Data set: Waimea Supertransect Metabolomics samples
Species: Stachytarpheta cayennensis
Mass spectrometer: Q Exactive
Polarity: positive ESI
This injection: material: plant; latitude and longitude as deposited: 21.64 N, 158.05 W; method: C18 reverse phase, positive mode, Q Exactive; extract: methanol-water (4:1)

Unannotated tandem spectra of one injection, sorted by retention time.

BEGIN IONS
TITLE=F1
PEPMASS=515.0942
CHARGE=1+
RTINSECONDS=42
158.9962 155
170.9963 313
182.9963 140
190.9862 230
201.0068 300
208.9968 145
214.9862 220
219.0175 442
232.9967 762
237.0283 140
243.0173 277
251.0073 181
261.0279 999
263.0068 145
273.0277 137
279.0385 292
317.0176 235
321.0486 343
335.0281 231
353.0397 245
381.0700 217
515.0906 527
END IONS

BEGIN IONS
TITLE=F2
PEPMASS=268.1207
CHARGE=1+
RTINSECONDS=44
136.0618 571
148.0755 32
152.0567 17
192.0654 93
192.1020 17
218.0811 41
236.0916 409
250.1069 16
268.1181 999
END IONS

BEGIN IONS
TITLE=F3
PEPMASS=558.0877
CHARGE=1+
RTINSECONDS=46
173.9609 217
174.9688 193
185.9608 308
186.9687 579
198.9689 121
203.9713 395
215.9714 254
216.9792 308
233.9816 179
275.9924 439
277.0004 606
287.9919 116
289.0003 175
307.0099 105
336.0147 88
337.0214 236
378.0235 91
379.0318 830
396.0340 360
397.0425 365
439.0529 999
499.0732 95
END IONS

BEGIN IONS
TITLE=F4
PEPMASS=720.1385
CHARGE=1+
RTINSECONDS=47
173.9613 78
174.9696 86
185.9619 135
186.9686 292
203.9718 143
215.9721 127
216.9791 297
233.9827 79
275.9926 262
277.0005 403
287.9914 65
289.0007 96
307.0121 104
337.0211 248
378.0258 81
379.0315 706
396.0327 98
397.0423 276
438.0484 128
439.0528 999
499.0752 171
558.0880 199
END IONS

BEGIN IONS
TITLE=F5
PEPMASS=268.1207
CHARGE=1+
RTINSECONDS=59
89.0239 9
101.0600 10
117.0551 9
136.0618 372
148.0753 27
152.0566 356
154.0495 9
168.0657 10
174.0553 11
182.0445 23
192.0653 93
192.1021 18
218.0811 46
222.1128 13
236.0915 426
250.1072 30
268.1179 999
END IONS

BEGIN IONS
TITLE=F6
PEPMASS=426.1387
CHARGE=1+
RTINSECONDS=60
87.0445 163
158.0600 22
174.0549 60
188.0704 102
192.0652 51
205.0739 7
206.0809 165
207.0890 8
223.0835 10
224.0912 12
276.1219 14
278.1019 47
281.0893 12
291.1099 12
292.1174 106
293.1250 46
309.1182 14
310.1269 19
340.1025 53
366.1180 6
380.1338 7
426.1389 999
END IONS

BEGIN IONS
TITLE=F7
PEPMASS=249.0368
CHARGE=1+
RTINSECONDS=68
84.9604 26
88.9977 24
113.9644 16
115.0135 40
129.0032 17
143.0086 91
156.9877 20
160.9821 55
162.9976 24
168.9875 46
175.0774 18
177.9564 41
184.9530 16
186.9978 122
204.1000 17
205.0022 17
208.0066 18
217.0464 19
225.9147 27
230.9850 18
249.0370 999
END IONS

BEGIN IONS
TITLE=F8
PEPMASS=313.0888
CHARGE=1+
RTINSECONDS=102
84.9601 66
84.9970 24
124.9906 32
130.0493 27
143.0014 59
150.9910 25
161.0123 49
174.8997 51
179.0311 164
180.0884 29
181.0903 61
192.9107 60
211.0570 107
220.9057 45
235.0568 100
248.9005 128
248.9915 41
266.9107 61
281.0622 359
313.0879 999
END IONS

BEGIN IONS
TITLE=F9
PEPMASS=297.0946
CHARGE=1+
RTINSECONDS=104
84.9600 141
154.1403 29
158.9270 106
176.9378 99
186.9216 83
204.9323 137
205.0469 142
214.9167 192
219.0627 294
232.9061 63
232.9278 817
233.0776 105
237.0727 180
247.0590 167
250.9376 287
251.0884 213
265.0670 135
271.0941 40
279.0544 37
279.0826 159
287.8857 34
297.0928 999
END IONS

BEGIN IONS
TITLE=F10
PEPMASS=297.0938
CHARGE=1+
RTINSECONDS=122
84.9599 89
158.9273 51
173.0941 21
176.9376 55
186.9222 56
204.9326 90
205.0467 144
214.9173 127
219.0630 182
232.9280 412
237.0739 138
247.0572 44
250.9375 187
251.0881 36
297.0927 999
END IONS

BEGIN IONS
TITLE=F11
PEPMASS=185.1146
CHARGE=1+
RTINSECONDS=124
84.9602 999
98.9615 24
102.9707 140
113.9639 107
114.9565 146
115.9642 72
116.9722 130
117.9799 198
120.9810 29
125.9864 127
131.9742 25
132.9671 41
133.9659 25
139.9874 26
143.9590 21
143.9968 168
151.9765 39
153.0542 25
161.9697 56
162.0076 46
185.1147 270
END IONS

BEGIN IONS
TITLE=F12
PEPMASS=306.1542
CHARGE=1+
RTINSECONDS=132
98.9757 72
144.9815 85
151.0396 104
155.0332 88
158.9962 128
170.9970 84
193.0497 84
205.0032 127
207.0307 122
207.0657 462
211.0590 115
215.0327 118
225.0764 216
229.0495 104
235.1947 89
247.0575 885
247.0815 135
265.0229 180
265.0681 999
277.8933 103
END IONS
